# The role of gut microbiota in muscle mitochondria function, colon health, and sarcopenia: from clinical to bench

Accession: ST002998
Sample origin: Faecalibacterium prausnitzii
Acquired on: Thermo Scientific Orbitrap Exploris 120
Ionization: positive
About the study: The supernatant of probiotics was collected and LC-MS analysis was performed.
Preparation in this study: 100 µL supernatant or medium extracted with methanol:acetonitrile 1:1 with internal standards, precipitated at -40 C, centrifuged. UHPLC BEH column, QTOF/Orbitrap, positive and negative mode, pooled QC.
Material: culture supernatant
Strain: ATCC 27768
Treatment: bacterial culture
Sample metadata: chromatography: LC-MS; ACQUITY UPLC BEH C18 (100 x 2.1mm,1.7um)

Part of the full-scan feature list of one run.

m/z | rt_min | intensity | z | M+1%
859.4 | 4.23 | 4.3e5 | - | -
721.4 | 4.23 | 4.1e5 | - | -
204.1 | 4.23 | 4.1e5 | - | -
361.7 | 4.23 | 4.0e5 | - | -
660.8 | 4.23 | 3.2e5 | - | -
615.3 | 4.23 | 2.8e5 | - | -
469.2 | 4.23 | 2.3e5 | - | -
788.4 | 4.24 | 3.5e6 | 1 | 39
386.2 | 4.24 | 2.4e6 | - | -
419.2 | 4.24 | 1.2e6 | - | -
440.3 | 4.24 | 9.5e5 | 1 | 31
432.2 | 4.24 | 9.3e5 | - | -
372.2 | 4.24 | 8.0e5 | - | -
550.2 | 4.24 | 7.8e5 | - | -
857.4 | 4.24 | 6.1e5 | 1 | 68
836.4 | 4.24 | 5.7e5 | 1 | 35
1022.5 | 4.24 | 5.3e5 | - | -
568.2 | 4.24 | 5.0e5 | - | -
1054.5 | 4.24 | 4.5e5 | 1 | 57
731.4 | 4.24 | 4.4e5 | - | -
331.7 | 4.24 | 4.1e5 | - | -
220.6 | 4.24 | 4.0e5 | - | -
732.3 | 4.24 | 3.7e5 | - | -
297.1 | 4.24 | 3.4e5 | - | -
689.3 | 4.24 | 3.3e5 | - | -
314.2 | 4.24 | 3.0e5 | - | -
457.2 | 4.24 | 2.7e5 | - | -
466.2 | 4.24 | 2.4e5 | - | -
777.9 | 4.24 | 2.3e5 | - | -
603.3 | 4.24 | 2.3e5 | - | -
600.3 | 4.25 | 3.4e6 | 1 | 28
669.4 | 4.25 | 3.2e6 | 1 | 38
785.4 | 4.25 | 2.0e6 | 1 | 37
406.2 | 4.25 | 1.7e6 | - | -
476.2 | 4.25 | 1.6e6 | - | -
494.3 | 4.25 | 1.3e6 | 1 | 27
239.1 | 4.25 | 1.0e6 | 1 | 16
405.2 | 4.25 | 9.0e5 | - | -
532.3 | 4.25 | 8.9e5 | - | -
518.3 | 4.25 | 8.5e5 | - | -
335.2 | 4.25 | 8.0e5 | - | -
460.2 | 4.25 | 6.2e5 | - | -
789.9 | 4.25 | 5.0e5 | - | -
199.1 | 4.25 | 5.0e5 | - | -
71.6 | 4.25 | 4.1e5 | - | -
586.3 | 4.25 | 3.5e5 | - | -
541.8 | 4.25 | 3.4e5 | - | -
423.2 | 4.25 | 2.8e5 | - | -
205.1 | 4.25 | 2.2e5 | - | -
236.6 | 4.25 | 2.2e5 | - | -
258.1 | 4.26 | 3.4e6 | - | -
521.3 | 4.26 | 2.0e6 | - | -
238.0 | 4.26 | 1.4e6 | - | -
445.2 | 4.26 | 1.3e6 | - | -
247.7 | 4.26 | 1.2e6 | - | -
521.8 | 4.26 | 1.1e6 | - | -
1041.5 | 4.26 | 9.4e5 | 1 | 71
261.2 | 4.26 | 9.2e5 | - | -
458.2 | 4.26 | 9.0e5 | - | -
400.2 | 4.26 | 6.3e5 | - | -
274.1 | 4.26 | 5.4e5 | - | -
342.2 | 4.26 | 5.4e5 | - | -
442.2 | 4.26 | 4.9e5 | - | -
860.4 | 4.26 | 4.5e5 | - | -
469.2 | 4.26 | 4.1e5 | - | -
635.3 | 4.26 | 4.1e5 | - | -
651.3 | 4.26 | 3.7e5 | - | -
777.4 | 4.26 | 3.6e5 | 1 | 57
156.6 | 4.26 | 3.0e5 | - | -
678.8 | 4.26 | 2.9e5 | - | -
540.2 | 4.26 | 2.5e5 | - | -
555.2 | 4.26 | 2.2e5 | - | -
304.2 | 4.27 | 2.8e6 | - | -
471.3 | 4.27 | 1.7e6 | - | -
533.3 | 4.27 | 1.2e6 | - | -
717.3 | 4.27 | 8.0e5 | - | -
616.3 | 4.27 | 6.7e5 | - | -
533.8 | 4.27 | 6.2e5 | - | -
457.3 | 4.27 | 5.9e5 | - | -
589.3 | 4.27 | 5.8e5 | 1 | 31
497.3 | 4.27 | 4.5e5 | - | -
678.3 | 4.27 | 3.6e5 | - | -
914.4 | 4.27 | 3.6e5 | - | -
818.4 | 4.27 | 3.4e5 | - | -
1023.5 | 4.27 | 3.2e5 | 1 | 59
424.2 | 4.27 | 2.6e5 | - | -
558.2 | 4.27 | 2.5e5 | - | -
548.3 | 4.28 | 1.8e6 | 1 | 26
497.7 | 4.28 | 1.6e6 | 1 | 21
599.2 | 4.28 | 1.4e6 | - | -
401.2 | 4.28 | 8.8e5 | - | -
654.1 | 4.28 | 8.6e5 | 1 | 45
333.2 | 4.28 | 8.0e5 | - | -
223.1 | 4.28 | 5.6e5 | - | -
588.3 | 4.28 | 5.5e5 | - | -
908.4 | 4.28 | 5.0e5 | 1 | 40
224.2 | 4.28 | 4.2e5 | - | -
330.2 | 4.28 | 4.2e5 | - | -
404.2 | 4.28 | 3.5e5 | - | -
588.8 | 4.28 | 3.2e5 | - | -
